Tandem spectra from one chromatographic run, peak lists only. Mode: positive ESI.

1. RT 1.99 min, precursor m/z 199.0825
1. 112.9396	3%
2. 120.9038	4%
3. 125.9613	6%
4. 134.9527	5%
5. 136.9641	4%
6. 139.0333	9%
7. 140.0219	7%
8. 141.0344	4%
9. 152.9867	6%
10. 153.9207	11%
11. 156.8764	4%
12. 162.8592	24%
13. 166.9178	17%
14. 170.9490	100%
15. 180.9509	85%
16. 181.9968	6%

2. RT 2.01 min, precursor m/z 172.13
1. 83.9005	6%
2. 85.8736	7%
3. 88.8859	9%
4. 90.0005	3%
5. 97.8854	4%
6. 109.9156	3%
7. 111.9324	12%
8. 112.9521	5%
9. 113.9931	6%
10. 126.0064	10%
11. 127.0485	3%
12. 127.9011	15%
13. 130.0069	5%
14. 137.0202	5%
15. 139.8738	12%
16. 153.9364	100%
17. 154.9500	43%
18. 156.8190	6%

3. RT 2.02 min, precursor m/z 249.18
1. 173.1409	4%
2. 187.0159	3%
3. 189.0020	9%
4. 191.0342	4%
5. 202.9607	17%
6. 204.0090	4%
7. 204.9870	8%
8. 207.0276	6%
9. 216.9583	4%
10. 220.9334	4%
11. 230.9648	100%
12. 231.9406	18%

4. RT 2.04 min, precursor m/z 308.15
1. 137.9386	7%
2. 153.9191	25%
3. 154.9163	3%
4. 163.0103	5%
5. 180.9415	40%
6. 196.9679	20%
7. 215.0092	4%
8. 246.0594	87%
9. 247.9508	4%
10. 252.0159	7%
11. 265.0239	6%
12. 270.0569	19%
13. 290.0267	100%
14. 291.0716	12%

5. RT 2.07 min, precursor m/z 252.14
1. 90.9200	5%
2. 135.9568	3%
3. 162.8910	6%
4. 165.8929	10%
5. 166.9110	3%
6. 176.0745	4%
7. 179.9599	5%
8. 181.9917	4%
9. 191.9870	5%
10. 192.9566	6%
11. 193.9671	4%
12. 206.0778	9%
13. 207.0609	4%
14. 207.9727	7%
15. 216.0550	5%
16. 217.1267	5%
17. 219.9205	76%
18. 222.1108	4%
19. 223.9948	10%
20. 234.0060	100%
21. 235.0103	20%

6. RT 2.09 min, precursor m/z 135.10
1. 58.9037	23%
2. 70.9167	4%
3. 71.9695	7%
4. 76.8869	43%
5. 80.9670	10%
6. 89.8760	17%
7. 103.1309	9%
8. 106.8571	20%
9. 116.9977	100%
10. 118.0000	4%

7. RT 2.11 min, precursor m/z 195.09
1. 95.8603	75%
2. 100.0616	5%
3. 109.9101	4%
4. 110.9500	7%
5. 111.9375	4%
6. 124.9864	10%
7. 126.9424	4%
8. 130.9311	10%
9. 132.9608	10%
10. 135.1002	10%
11. 135.9291	10%
12. 137.9219	67%
13. 148.9724	11%
14. 149.9318	11%
15. 151.0095	4%
16. 152.0309	5%
17. 152.9444	8%
18. 154.0302	3%
19. 162.9468	6%
20. 165.0153	8%
21. 166.9590	11%
22. 177.0177	100%
23. 177.9164	61%

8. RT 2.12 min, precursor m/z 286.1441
1. 143.9356	4%
2. 168.0056	4%
3. 171.7955	4%
4. 172.9332	5%
5. 175.8680	4%
6. 183.0146	7%
7. 184.9553	35%
8. 196.1030	4%
9. 198.9472	5%
10. 200.0518	4%
11. 200.9480	13%
12. 210.9637	38%
13. 221.9368	6%
14. 224.9944	4%
15. 226.0033	6%
16. 227.0113	10%
17. 228.9843	43%
18. 237.0492	6%
19. 239.8343	6%
20. 241.0570	6%
21. 242.1409	12%
22. 244.0565	4%
23. 249.9686	7%
24. 251.0097	4%
25. 253.9849	10%
26. 257.9838	6%
27. 267.9729	100%
28. 268.9611	22%

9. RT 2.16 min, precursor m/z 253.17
1. 121.9150	5%
2. 123.8772	13%
3. 165.9243	10%
4. 166.9657	17%
5. 176.9501	7%
6. 192.9410	6%
7. 196.9540	6%
8. 202.9136	4%
9. 207.0842	6%
10. 208.0029	6%
11. 208.9941	7%
12. 217.0480	3%
13. 220.9604	7%
14. 225.0343	100%
15. 234.9829	70%
16. 235.9324	14%

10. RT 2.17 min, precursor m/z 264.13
1. 114.9793	19%
2. 126.8328	7%
3. 139.9784	6%
4. 149.9270	15%
5. 157.9449	9%
6. 164.8786	8%
7. 168.9656	74%
8. 177.9268	4%
9. 179.0429	5%
10. 187.9627	3%
11. 190.0273	5%
12. 191.0068	3%
13. 200.0592	3%
14. 201.9938	4%
15. 203.9497	10%
16. 205.0282	6%
17. 206.0922	5%
18. 217.9198	19%
19. 219.0164	8%
20. 219.9841	16%
21. 222.0427	4%
22. 228.0402	4%
23. 229.0063	7%
24. 232.0554	4%
25. 234.0704	4%
26. 236.0537	5%
27. 245.9795	100%
28. 246.8807	46%

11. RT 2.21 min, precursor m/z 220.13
1. 90.8736	33%
2. 95.9956	4%
3. 123.9756	9%
4. 127.9118	12%
5. 134.9370	4%
6. 136.0278	4%
7. 137.8913	5%
8. 146.9978	4%
9. 147.9704	7%
10. 148.9477	3%
11. 150.0288	6%
12. 156.1127	5%
13. 160.0843	6%
14. 160.8533	7%
15. 162.9589	3%
16. 170.9381	3%
17. 173.9351	24%
18. 174.9541	5%
19. 176.0102	8%
20. 176.8853	4%
21. 178.0304	9%
22. 185.0685	7%
23. 188.0036	9%
24. 190.0863	3%
25. 191.9924	18%
26. 201.8710	100%
27. 202.9330	19%
28. 205.0173	5%

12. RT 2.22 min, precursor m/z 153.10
1. 69.9353	6%
2. 83.0569	6%
3. 83.9293	13%
4. 84.9696	9%
5. 85.9994	3%
6. 92.8969	7%
7. 94.9326	31%
8. 96.0182	12%
9. 96.9887	22%
10. 107.0437	5%
11. 108.8712	6%
12. 110.0028	14%
13. 110.9517	53%
14. 124.9867	28%
15. 135.0072	85%
16. 135.8902	100%
17. 143.8763	9%

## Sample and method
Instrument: LTQ Orbitrap XL
Study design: Non-target screening of polar organic contaminants in Swiss wastewater effluent using high resolution MS/MS.
Preparation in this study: LC-HRMS/MS on LTQ Orbitrap XL, positive electrospray ionization mode.
Sample: method: positive mode, LTQ Orbitrap XL; material: wastewater effluent
Project: Characterising Swiss Wastewater with HR-MS/MS 2014
Keywords: Wastewater effluent
